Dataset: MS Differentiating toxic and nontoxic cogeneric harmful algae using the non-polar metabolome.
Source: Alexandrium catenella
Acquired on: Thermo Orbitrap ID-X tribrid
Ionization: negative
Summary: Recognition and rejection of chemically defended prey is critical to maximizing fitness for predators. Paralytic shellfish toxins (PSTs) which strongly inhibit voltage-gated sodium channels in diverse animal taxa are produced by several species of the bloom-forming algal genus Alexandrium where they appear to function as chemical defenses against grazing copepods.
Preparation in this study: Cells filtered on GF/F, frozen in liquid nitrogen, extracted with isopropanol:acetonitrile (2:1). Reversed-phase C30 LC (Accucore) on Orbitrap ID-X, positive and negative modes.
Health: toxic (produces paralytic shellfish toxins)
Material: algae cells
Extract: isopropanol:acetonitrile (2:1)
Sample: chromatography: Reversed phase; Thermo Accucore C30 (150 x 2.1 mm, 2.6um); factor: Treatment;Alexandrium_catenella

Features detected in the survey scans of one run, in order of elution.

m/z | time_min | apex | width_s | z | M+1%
604.871 | 0.77 | 1.4e5 | 6 | 1 | 57
598.836 | 0.77 | 1.3e5 | 6 | - | -
209.949 | 0.77 | 9.8e4 | 3 | - | -
316.891 | 0.77 | 9.5e4 | 4 | - | -
1187.505 | 0.78 | 3.0e5 | 7 | 1 | 81
181.017 | 0.78 | 2.4e5 | 9 | - | -
456.925 | 0.78 | 1.2e5 | 7 | - | -
196.911 | 0.78 | 1.1e5 | 9 | - | -
455.928 | 0.78 | 9.3e4 | 7 | - | -
216.981 | 0.79 | 5.7e5 | 8 | - | -
226.966 | 0.79 | 4.3e5 | 6 | - | -
351.075 | 0.79 | 4.2e5 | 6 | - | -
939.642 | 0.79 | 2.4e5 | 7 | 1 | 56
310.070 | 0.79 | 2.1e5 | 11 | 1 | 28
433.118 | 0.79 | 1.9e5 | 7 | - | -
265.039 | 0.79 | 1.7e5 | 6 | - | -
232.998 | 0.79 | 1.5e5 | 10 | - | -
327.120 | 0.79 | 1.2e5 | 12 | - | -
164.986 | 0.79 | 1.0e5 | 7 | - | -
568.907 | 0.79 | 1.0e5 | 6 | - | -
585.231 | 0.79 | 1.0e5 | 7 | - | -
500.920 | 0.80 | 5.1e5 | 8 | 1 | 51
237.044 | 0.80 | 5.0e5 | 8 | - | -
167.002 | 0.80 | 3.8e5 | 7 | - | -
258.062 | 0.80 | 3.7e5 | 7 | - | -
294.039 | 0.80 | 3.6e5 | 5 | - | -
299.866 | 0.80 | 1.3e5 | 8 | - | -
503.919 | 0.80 | 1.2e5 | 4 | - | -
354.096 | 0.80 | 1.1e5 | 5 | - | -
240.052 | 0.80 | 1.1e5 | 8 | - | -
294.075 | 0.80 | 1.0e5 | 4 | - | -
230.997 | 0.80 | 9.5e4 | 3 | - | -
783.438 | 0.80 | 9.3e4 | 5 | - | -
482.133 | 0.80 | 9.1e4 | 6 | - | -
266.044 | 0.81 | 5.4e5 | 6 | - | -
173.030 | 0.81 | 4.0e5 | 15 | - | -
227.060 | 0.81 | 3.6e5 | 9 | - | -
220.098 | 0.81 | 3.0e5 | 6 | - | -
193.916 | 0.81 | 2.7e5 | 4 | - | -
165.022 | 0.81 | 2.6e5 | 8 | - | -
293.080 | 0.81 | 1.9e5 | 6 | - | -
321.038 | 0.81 | 1.9e5 | 7 | - | -
268.041 | 0.81 | 1.8e5 | 6 | - | -
328.062 | 0.81 | 1.4e5 | 4 | - | -
161.944 | 0.81 | 1.3e5 | 6 | - | -
275.069 | 0.81 | 1.3e5 | 4 | - | -
279.064 | 0.81 | 1.2e5 | 6 | - | -
212.057 | 0.81 | 1.2e5 | 11 | - | -
196.025 | 0.81 | 1.1e5 | 6 | - | -
342.119 | 0.81 | 1.0e5 | 6 | - | -
270.076 | 0.81 | 1.0e5 | 7 | - | -
365.101 | 0.81 | 9.6e4 | 2 | - | -
295.119 | 0.82 | 5.0e5 | 11 | 1 | 16
326.065 | 0.82 | 3.6e5 | 7 | - | -
341.124 | 0.82 | 3.2e5 | 6 | - | -
307.096 | 0.82 | 2.3e5 | 6 | - | -
192.067 | 0.82 | 1.9e5 | 6 | - | -
332.150 | 0.82 | 1.9e5 | 7 | - | -
1197.535 | 0.82 | 1.8e5 | 7 | 1 | 62
434.195 | 0.82 | 1.7e5 | 6 | - | -
315.100 | 0.82 | 1.6e5 | 6 | - | -
313.129 | 0.82 | 1.6e5 | 9 | - | -
319.132 | 0.82 | 1.6e5 | 6 | - | -
241.917 | 0.82 | 1.5e5 | 6 | - | -
385.106 | 0.82 | 1.4e5 | 6 | - | -
419.112 | 0.82 | 1.4e5 | 4 | - | -
363.145 | 0.82 | 1.3e5 | 11 | - | -
439.153 | 0.82 | 1.2e5 | 11 | - | -
251.129 | 0.82 | 1.2e5 | 11 | - | -
471.143 | 0.82 | 1.2e5 | 4 | - | -
280.047 | 0.82 | 1.1e5 | 4 | - | -
950.674 | 0.82 | 1.1e5 | 7 | - | -
347.090 | 0.82 | 1.0e5 | 5 | - | -
335.090 | 0.82 | 9.8e4 | 4 | - | -
367.072 | 0.82 | 9.7e4 | 5 | - | -
763.310 | 0.82 | 9.2e4 | 6 | - | -
394.200 | 0.82 | 9.0e4 | 8 | - | -
387.122 | 0.83 | 3.6e5 | 7 | - | -
303.101 | 0.83 | 3.2e5 | 6 | - | -
483.180 | 0.83 | 2.7e5 | 6 | - | -
391.153 | 0.83 | 2.5e5 | 7 | - | -
361.142 | 0.83 | 2.4e5 | 5 | - | -
403.117 | 0.83 | 2.3e5 | 6 | - | -
333.111 | 0.83 | 2.1e5 | 7 | - | -
421.127 | 0.83 | 2.0e5 | 6 | - | -
345.109 | 0.83 | 1.8e5 | 5 | - | -
466.186 | 0.83 | 1.8e5 | 6 | - | -
349.106 | 0.83 | 1.7e5 | 7 | - | -
369.111 | 0.83 | 1.7e5 | 8 | - | -
209.944 | 0.83 | 1.6e5 | 8 | - | -
489.190 | 0.83 | 1.5e5 | 7 | - | -
317.116 | 0.83 | 1.5e5 | 6 | - | -
389.119 | 0.83 | 1.4e5 | 7 | - | -
869.475 | 0.83 | 1.4e5 | 13 | - | -
413.137 | 0.83 | 1.3e5 | 5 | - | -
425.159 | 0.83 | 1.2e5 | 4 | - | -
257.945 | 0.83 | 1.1e5 | 7 | - | -
413.095 | 0.83 | 1.1e5 | 7 | - | -
381.113 | 0.83 | 1.0e5 | 6 | - | -
341.116 | 0.83 | 1.0e5 | 4 | - | -
